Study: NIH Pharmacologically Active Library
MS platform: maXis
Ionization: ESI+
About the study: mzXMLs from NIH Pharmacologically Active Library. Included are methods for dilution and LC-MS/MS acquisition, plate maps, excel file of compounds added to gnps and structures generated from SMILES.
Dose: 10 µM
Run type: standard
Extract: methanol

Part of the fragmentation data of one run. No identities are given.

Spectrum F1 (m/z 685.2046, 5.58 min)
# ++ [5-30%]
107.964, 135.080, 146.089, 168.104, 203.064, 212.021, 268.961, 298.030, 299.044, 307.184, 344.117, 347.923, 355.096, 359.150, 372.116, 410.996, 411.811, 424.944, 425.950, 437.196, 438.842, 481.077, 571.102, 612.710
# +++ [>30%]
158.013, 251.958, 354.095, 356.093

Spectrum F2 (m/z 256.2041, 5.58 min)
# ++ [5-30%]
49.012, 51.996, 81.004, 84.934, 100.887, 141.050, 144.080, 149.964, 152.065, 157.086, 170.092, 172.103, 172.159, 184.113, 185.120, 187.040, 194.994, 198.926, 199.118, 200.100, 203.107, 204.826, 211.150, 213.912, 254.174
# +++ [>30%]
156.082, 171.102, 256.202

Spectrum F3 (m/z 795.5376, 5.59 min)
# ++ [5-30%]
267.862, 305.195, 357.134, 435.056, 461.774, 498.840, 514.181, 521.091, 632.325, 644.970
# +++ [>30%]
102.092, 248.165, 346.269, 356.837, 409.174, 461.197, 467.252, 469.022, 537.386, 537.429, 538.380, 545.989, 554.636, 580.803, 629.351, 687.998, 747.276, 795.540

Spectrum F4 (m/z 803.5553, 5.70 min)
# + [<5%]
319.884, 380.761, 404.129, 453.221, 475.327, 486.813, 508.573, 520.791, 532.112, 652.752, 670.099
# ++ [5-30%]
244.053, 289.156, 330.801, 435.201, 497.121, 500.802, 503.960, 516.888, 532.967, 539.392, 540.400, 542.952, 547.213, 553.662, 598.822
# +++ [>30%]
537.392, 538.397

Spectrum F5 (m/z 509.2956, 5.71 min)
# +++ [>30%]
118.921, 167.065, 177.024, 233.088, 243.134, 244.131, 244.140, 255.231, 272.159, 276.961, 277.166, 286.977, 287.193, 288.229, 289.153, 307.171, 312.293, 313.192, 313.296, 315.178, 330.215, 339.114, 363.971, 368.851, 369.234, 456.868, 461.192, 507.317

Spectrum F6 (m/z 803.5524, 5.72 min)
# ++ [5-30%]
107.964, 200.136, 209.951, 288.909, 289.091, 301.213, 307.162, 343.139, 348.900, 369.198, 403.189, 490.914, 496.872, 539.390, 540.378, 541.107, 542.645, 562.808, 590.024, 631.134, 641.597, 646.932, 654.788, 666.898, 680.755, 737.460
# +++ [>30%]
537.393, 538.401

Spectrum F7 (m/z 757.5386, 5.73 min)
# ++ [5-30%]
95.910, 201.097, 206.061, 252.887, 273.105, 330.146, 345.887, 351.141, 368.060, 375.212, 379.977, 385.268, 435.192, 438.808, 454.005, 470.199, 484.488, 493.952, 495.413, 505.149, 537.470, 649.091, 656.046, 662.234
# +++ [>30%]
171.108, 537.391, 539.812, 673.612

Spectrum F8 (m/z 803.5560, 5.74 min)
# ++ [5-30%]
158.962, 230.999, 247.141, 289.207, 290.138, 304.027, 321.231, 347.191, 358.184, 368.076, 369.180, 389.872, 434.167, 468.879, 502.897, 537.096, 539.397, 559.107, 563.998, 565.682, 575.992, 585.874, 594.844, 607.670, 615.081, 650.059
# +++ [>30%]
537.386, 538.392

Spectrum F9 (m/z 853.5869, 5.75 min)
# ++ [5-30%]
195.042, 322.846, 343.076, 346.069, 423.947, 494.744, 512.017, 515.156, 561.741, 562.354, 562.751, 563.989
# +++ [>30%]
72.915, 137.058, 153.144, 339.942, 396.780, 437.812, 512.769, 537.386, 643.020, 647.692, 698.147, 708.980, 807.986, 809.001, 809.056, 853.576

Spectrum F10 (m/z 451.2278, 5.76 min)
# ++ [5-30%]
107.966, 114.963, 158.997, 161.059, 173.129, 195.131, 196.105, 223.061, 237.098, 251.020, 258.159, 271.962, 275.198, 290.023, 292.986, 303.913, 305.139, 326.130, 327.184, 339.161, 350.869, 351.111, 373.176, 378.772, 387.146, 445.781
# +++ [>30%]
275.079, 451.228

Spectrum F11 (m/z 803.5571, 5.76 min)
# ++ [5-30%]
135.007, 158.967, 243.118, 269.088, 283.263, 288.922, 290.192, 304.871, 325.907, 369.203, 403.177, 431.898, 439.822, 498.790, 534.741, 539.379, 540.405, 546.193, 553.376, 561.864, 606.145, 613.765, 620.767, 670.625, 801.565
# +++ [>30%]
537.394, 538.395, 801.475

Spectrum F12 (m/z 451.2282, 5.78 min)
# ++ [5-30%]
71.099, 76.010, 128.983, 133.068, 134.925, 140.946, 145.098, 146.094, 149.039, 161.122, 190.013, 198.097, 200.892, 202.990, 214.101, 245.008, 256.936, 272.277, 278.889, 288.027, 292.724, 298.311, 309.154, 312.389, 363.967, 365.868, 449.318
# +++ [>30%]
451.230

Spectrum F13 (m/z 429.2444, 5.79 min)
# ++ [5-30%]
160.925, 214.917, 275.155, 285.142, 340.317, 426.303
# +++ [>30%]
80.082, 111.040, 119.086, 139.112, 142.121, 147.065, 159.075, 197.118, 215.132, 223.129, 301.192, 317.153, 323.135, 325.182, 338.084, 343.113, 343.150, 350.109, 368.160, 370.010

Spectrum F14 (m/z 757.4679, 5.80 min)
# ++ [5-30%]
165.088, 254.974, 271.159, 288.926, 300.064, 324.156, 403.153, 439.876, 510.257, 512.738, 528.564, 536.524, 539.414, 540.371, 543.030, 574.221, 577.182, 583.800, 598.102, 605.450, 645.329, 686.964, 730.305, 751.749
# +++ [>30%]
419.219, 442.996, 537.396, 757.471

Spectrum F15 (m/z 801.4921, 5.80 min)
# ++ [5-30%]
143.114, 240.960, 253.134, 293.941, 326.899, 341.257, 372.930, 387.122, 399.146, 406.773, 407.183, 432.105, 453.912, 485.382, 488.760, 525.129, 539.403, 543.763, 547.185, 599.456, 627.115, 632.170, 651.857, 707.767, 744.167, 799.447
# +++ [>30%]
537.391, 538.396

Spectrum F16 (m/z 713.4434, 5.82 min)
# ++ [5-30%]
174.036, 179.002, 185.085, 196.035, 213.124, 219.096, 241.161, 259.123, 340.952, 376.849, 389.240, 407.186, 422.784, 432.899, 434.823, 452.010, 458.836, 483.074, 533.725, 563.030, 564.765, 571.130, 636.777, 643.338, 707.593, 709.452, 710.470
# +++ [>30%]
713.445

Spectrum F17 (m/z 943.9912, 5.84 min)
# ++ [5-30%]
182.806, 308.126, 324.844, 326.169, 337.847, 359.093, 381.889, 388.274, 407.168, 412.453, 414.112, 428.246, 429.242, 482.755, 538.397, 539.433, 543.541, 553.409, 581.959, 607.072, 614.964, 634.218, 664.044, 702.081, 704.678, 943.996
# +++ [>30%]
325.175, 427.243

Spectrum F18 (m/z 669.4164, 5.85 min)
# ++ [5-30%]
87.012, 133.084, 135.122, 200.097, 201.047, 233.915, 234.994, 248.099, 258.130, 289.112, 293.839, 295.191, 321.171, 328.139, 335.149, 345.865, 372.135, 407.169, 411.028, 453.352, 460.761, 540.358, 597.343, 616.346, 667.495
# +++ [>30%]
189.788, 463.203, 669.411

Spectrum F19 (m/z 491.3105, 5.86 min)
# ++ [5-30%]
159.082, 173.035, 201.041, 215.126, 217.015, 217.050, 235.166, 238.165, 245.096, 256.174, 258.148, 273.942, 275.026, 275.192, 281.153, 285.186, 307.243, 338.190, 339.212, 381.181, 381.235, 426.216, 445.794, 446.282, 447.249, 489.363
# +++ [>30%]
255.127, 257.149

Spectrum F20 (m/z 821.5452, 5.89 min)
# + [<5%]
307.135, 538.319, 540.389
# ++ [5-30%]
539.394
# +++ [>30%]
537.392, 538.396

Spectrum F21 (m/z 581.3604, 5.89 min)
# +++ [>30%]
133.080, 188.941, 196.953, 200.077, 209.095, 234.912, 238.119, 241.962, 243.130, 250.869, 254.981, 269.016, 297.188, 299.147, 307.159, 313.023, 331.036, 345.210, 353.151, 375.201, 395.287, 395.805, 442.041, 447.056, 460.790, 483.923, 510.087, 581.363

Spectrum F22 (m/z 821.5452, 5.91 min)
# + [<5%]
133.061, 135.004, 158.962, 179.807, 202.104, 268.292, 282.072, 284.182, 311.749, 315.196, 337.152, 362.241, 403.177, 405.153, 438.216, 459.821, 536.358, 537.501, 537.617, 543.796, 637.646, 659.768, 668.210
# ++ [5-30%]
303.136, 505.852, 539.395
# +++ [>30%]
537.392, 538.393

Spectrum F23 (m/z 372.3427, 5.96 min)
# + [<5%]
298.882
# ++ [5-30%]
97.063, 100.001, 123.107, 137.940, 143.160, 143.181, 145.050, 195.150, 199.967, 202.166, 210.121, 227.053, 266.171, 282.075, 288.158, 305.355, 325.336, 365.191, 368.320, 368.366
# +++ [>30%]
100.110, 142.159, 370.356

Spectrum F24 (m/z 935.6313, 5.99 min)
# ++ [5-30%]
106.951, 137.012, 205.077, 221.062, 247.088, 249.956, 269.072, 299.171, 319.198, 321.148, 324.841, 357.138, 358.867, 371.160, 386.171, 396.110, 420.178, 422.234, 423.243, 442.175, 516.983, 537.404, 538.400, 560.803, 757.584, 915.672
# +++ [>30%]
419.181, 421.234

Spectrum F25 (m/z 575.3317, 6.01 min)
# ++ [5-30%]
128.004, 136.893, 155.067, 202.058, 224.094, 235.164, 257.996, 270.173, 271.126, 283.156, 298.047, 298.253, 299.350, 302.170, 314.165, 315.161, 317.172, 333.140, 334.908, 338.971, 348.004, 427.784, 462.073, 485.794, 509.588, 521.346
# +++ [>30%]
240.956, 299.161

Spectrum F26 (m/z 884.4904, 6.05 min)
# ++ [5-30%]
132.062, 169.817, 288.192, 299.058, 311.823, 324.232, 338.015, 360.849, 365.133, 365.998, 366.141, 370.187, 372.992, 401.173, 427.743, 463.289, 468.389, 487.028, 495.955, 538.620, 541.414, 569.833, 637.466, 650.725, 661.687, 687.315
# +++ [>30%]
537.393, 538.400

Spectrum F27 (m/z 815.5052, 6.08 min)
# ++ [5-30%]
117.087, 173.017, 175.025, 245.096, 317.958, 373.149, 385.175, 394.860, 400.835, 426.258, 451.063, 459.894, 503.769, 517.215, 527.385, 537.314, 539.379, 539.424, 541.331, 551.300, 552.604, 560.201, 569.781, 729.375, 813.585
# +++ [>30%]
537.385, 538.401, 815.517

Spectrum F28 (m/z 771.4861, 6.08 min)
# ++ [5-30%]
107.966, 155.069, 169.081, 170.022, 251.112, 271.146, 287.143, 299.120, 302.147, 448.067, 453.095, 456.150, 531.126, 536.848, 537.387, 537.420, 538.389, 539.434, 540.729, 541.409, 542.452, 659.887, 667.717, 685.393, 710.599, 719.369, 768.128
# +++ [>30%]
771.489

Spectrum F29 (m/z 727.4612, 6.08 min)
# ++ [5-30%]
173.077, 186.094, 186.126, 197.124, 200.104, 202.087, 306.135, 331.164, 331.222, 342.012, 353.062, 360.997, 393.295, 437.222, 449.864, 463.264, 501.328, 537.401, 539.378, 599.106, 604.707, 607.362, 641.370, 653.308, 655.339, 682.336, 704.854
# +++ [>30%]
727.457

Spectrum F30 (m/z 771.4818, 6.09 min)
# ++ [5-30%]
128.956, 158.960, 186.083, 199.080, 200.103, 243.947, 267.331, 285.775, 316.876, 325.976, 331.192, 348.168, 363.110, 391.210, 406.842, 411.767, 444.333, 497.170, 524.277, 561.987, 589.343, 641.185, 685.371, 686.391, 712.302, 725.317
# +++ [>30%]
537.393, 771.484

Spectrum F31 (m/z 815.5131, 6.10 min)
# ++ [5-30%]
148.986, 164.077, 221.130, 247.197, 255.156, 256.930, 298.153, 301.147, 303.154, 305.254, 357.917, 359.825, 369.280, 385.171, 388.204, 465.009, 484.436, 508.008, 538.391, 551.711, 612.622, 620.346, 707.122, 718.173, 752.700
# +++ [>30%]
537.397, 539.402, 815.513

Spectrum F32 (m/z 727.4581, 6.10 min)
# ++ [5-30%]
156.956, 183.105, 199.090, 240.957, 257.147, 272.889, 287.146, 290.980, 300.864, 305.999, 315.189, 335.120, 397.252, 419.223, 420.043, 462.172, 481.147, 493.192, 499.747, 534.701, 566.881, 616.030, 641.352, 643.339, 660.960, 709.134, 721.115
# +++ [>30%]
727.458

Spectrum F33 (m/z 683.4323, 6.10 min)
# ++ [5-30%]
97.026, 156.077, 170.089, 171.079, 184.103, 193.059, 239.125, 259.110, 284.092, 289.722, 303.137, 322.149, 332.175, 335.109, 363.261, 366.104, 376.196, 391.208, 397.117, 478.731, 523.757, 537.387, 570.099, 596.132, 597.323, 601.094, 681.471
# +++ [>30%]
683.429

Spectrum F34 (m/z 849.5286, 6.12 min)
# + [<5%]
154.081, 246.956, 301.126, 316.125, 326.104, 327.299, 337.715, 343.659, 369.780, 397.347, 482.168
# ++ [5-30%]
151.967, 247.905, 331.757, 335.207, 337.091, 405.157, 443.335, 537.082, 537.466, 537.509, 539.387, 539.638, 675.980, 807.990
# +++ [>30%]
335.124, 537.392, 538.394

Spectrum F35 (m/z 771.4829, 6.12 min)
# ++ [5-30%]
66.073, 184.936, 216.926, 244.130, 254.117, 257.172, 260.110, 271.149, 285.179, 295.109, 318.167, 373.187, 397.871, 414.144, 463.237, 468.564, 507.283, 508.294, 522.345, 523.251, 537.396, 556.146, 579.268, 594.116, 613.108, 633.726, 669.548
# +++ [>30%]
771.482

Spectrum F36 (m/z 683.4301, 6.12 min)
# ++ [5-30%]
185.076, 199.100, 215.091, 226.085, 227.116, 271.149, 331.196, 335.046, 335.129, 347.169, 370.236, 371.160, 401.699, 414.955, 437.200, 499.168, 503.835, 508.245, 513.120, 596.379, 597.315, 599.353, 605.493, 610.780, 650.409, 675.592, 680.461
# +++ [>30%]
683.431

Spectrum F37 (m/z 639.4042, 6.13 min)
# ++ [5-30%]
120.965, 127.033, 184.106, 184.884, 219.016, 225.155, 241.132, 244.158, 253.071, 287.139, 289.152, 301.135, 301.164, 306.131, 313.132, 322.874, 349.212, 363.390, 409.757, 494.510, 513.247, 522.655, 553.295, 554.290, 555.307, 633.431, 637.304
# +++ [>30%]
639.408

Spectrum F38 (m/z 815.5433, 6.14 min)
# + [<5%]
301.137, 540.398
# ++ [5-30%]
539.393
# +++ [>30%]
537.392, 538.396

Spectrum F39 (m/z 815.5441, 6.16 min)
# + [<5%]
298.246, 301.143, 330.255, 350.895, 358.825, 367.167, 368.385, 385.198, 420.124, 464.957, 496.127, 503.581, 536.179, 537.280, 540.400, 563.904
# ++ [5-30%]
539.394
# +++ [>30%]
537.392, 538.395

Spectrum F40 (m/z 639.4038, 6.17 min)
# + [<5%]
85.059, 127.029, 156.071, 171.059, 199.093, 215.092, 232.026, 243.124, 250.945, 265.094, 273.110, 276.137, 297.058, 301.146, 312.291, 313.181, 315.171, 348.181, 361.177, 375.192, 376.915, 392.198, 480.662, 513.253, 581.326
# ++ [5-30%]
331.165, 553.296
# +++ [>30%]
639.407

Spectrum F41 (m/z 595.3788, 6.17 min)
# + [<5%]
111.038, 141.050, 149.144, 151.109, 155.068, 157.892, 184.108, 188.067, 202.109, 227.115, 261.029, 302.138, 321.228, 338.407, 348.725, 383.259, 433.193, 446.972, 531.681, 537.396, 538.398
# ++ [5-30%]
139.076, 142.058, 156.074, 385.165, 469.251, 509.263
# +++ [>30%]
595.382

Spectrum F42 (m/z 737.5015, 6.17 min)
# ++ [5-30%]
120.987, 124.880, 198.978, 247.930, 261.039, 268.096, 303.157, 306.897, 311.928, 315.189, 327.108, 341.824, 342.141, 394.349, 403.181, 416.960, 419.162, 419.973, 461.196, 519.584, 531.782, 537.377, 543.996, 550.776, 624.989, 646.330, 735.483
# +++ [>30%]
737.499

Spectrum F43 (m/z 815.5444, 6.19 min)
# + [<5%]
113.054, 143.019, 241.195, 249.779, 274.077, 278.102, 281.114, 301.147, 308.123, 314.013, 328.373, 340.813, 371.217, 388.274, 415.117, 422.232, 488.461, 503.661, 518.827, 527.718, 540.424, 553.376, 655.007, 658.113
# ++ [5-30%]
539.395, 540.385
# +++ [>30%]
537.392, 538.397

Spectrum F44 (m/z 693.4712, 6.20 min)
# ++ [5-30%]
147.073, 150.096, 179.104, 182.086, 187.909, 286.219, 293.071, 301.216, 363.174, 375.814, 385.139, 385.182, 410.197, 413.258, 422.518, 444.253, 484.917, 493.223, 525.777, 531.227, 537.390, 538.019, 577.364, 640.771, 643.914, 647.378, 660.412
# +++ [>30%]
693.477

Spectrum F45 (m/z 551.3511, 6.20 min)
# + [<5%]
117.956, 127.036, 156.070, 175.990, 183.103, 193.134, 215.088, 218.074, 274.186, 281.788, 301.142, 303.199, 313.172, 358.795, 392.088, 393.169, 406.890, 411.944, 426.216, 481.269, 541.464
# ++ [5-30%]
115.961, 171.059, 199.096, 271.152, 287.147, 465.242
# +++ [>30%]
551.352

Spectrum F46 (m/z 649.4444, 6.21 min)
# + [<5%]
107.964, 176.897, 243.857, 250.167, 301.161, 319.152, 325.904, 327.811, 331.171, 348.848, 369.184, 389.657, 451.287, 481.239, 489.755, 496.562, 506.703, 509.404, 559.711, 572.982, 581.230, 598.906, 602.369, 609.478, 611.642, 612.410
# ++ [5-30%]
371.153
# +++ [>30%]
649.448

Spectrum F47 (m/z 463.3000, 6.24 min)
# ++ [5-30%]
77.025, 82.114, 119.958, 127.040, 156.072, 165.111, 185.134, 186.115, 191.836, 196.180, 210.087, 222.061, 235.061, 265.165, 298.074, 299.206, 319.287, 337.154, 367.019, 386.167, 409.335, 412.240, 412.664, 424.112, 444.476, 460.851, 461.389
# +++ [>30%]
463.301

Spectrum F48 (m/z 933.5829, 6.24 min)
# ++ [5-30%]
128.945, 149.815, 183.194, 212.982, 257.827, 307.865, 319.152, 341.273, 387.287, 408.184, 415.369, 417.880, 422.237, 426.275, 431.865, 459.928, 493.869, 509.674, 539.383, 539.438, 540.789, 585.812, 684.531, 744.559, 790.133, 857.175
# +++ [>30%]
537.390, 538.405

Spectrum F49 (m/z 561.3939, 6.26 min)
# + [<5%]
87.972, 131.076, 171.066, 189.098, 192.107, 197.079, 263.101, 281.962, 291.194, 327.980, 333.860, 367.019, 376.876, 379.206, 379.764, 384.812, 391.151, 393.027, 393.185, 393.226, 414.680, 421.987, 425.478, 474.309, 481.684, 537.332, 559.810
# +++ [>30%]
561.393

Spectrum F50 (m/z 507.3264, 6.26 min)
# ++ [5-30%]
45.025, 107.052, 155.064, 158.922, 162.125, 171.059, 172.073, 215.087, 228.120, 259.107, 273.201, 285.173, 288.044, 294.874, 304.306, 314.927, 330.197, 345.011, 347.044, 353.799, 381.197, 387.260, 388.844, 412.167, 421.230, 422.220, 446.350
# +++ [>30%]
507.324

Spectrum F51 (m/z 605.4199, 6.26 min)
# ++ [5-30%]
134.921, 173.074, 180.936, 185.931, 200.931, 220.979, 268.935, 277.143, 280.087, 282.119, 289.149, 293.096, 302.133, 306.926, 312.182, 312.685, 316.195, 350.162, 375.182, 443.005, 510.496, 537.129, 538.414, 596.176, 602.843
# +++ [>30%]
315.192, 537.398, 605.420
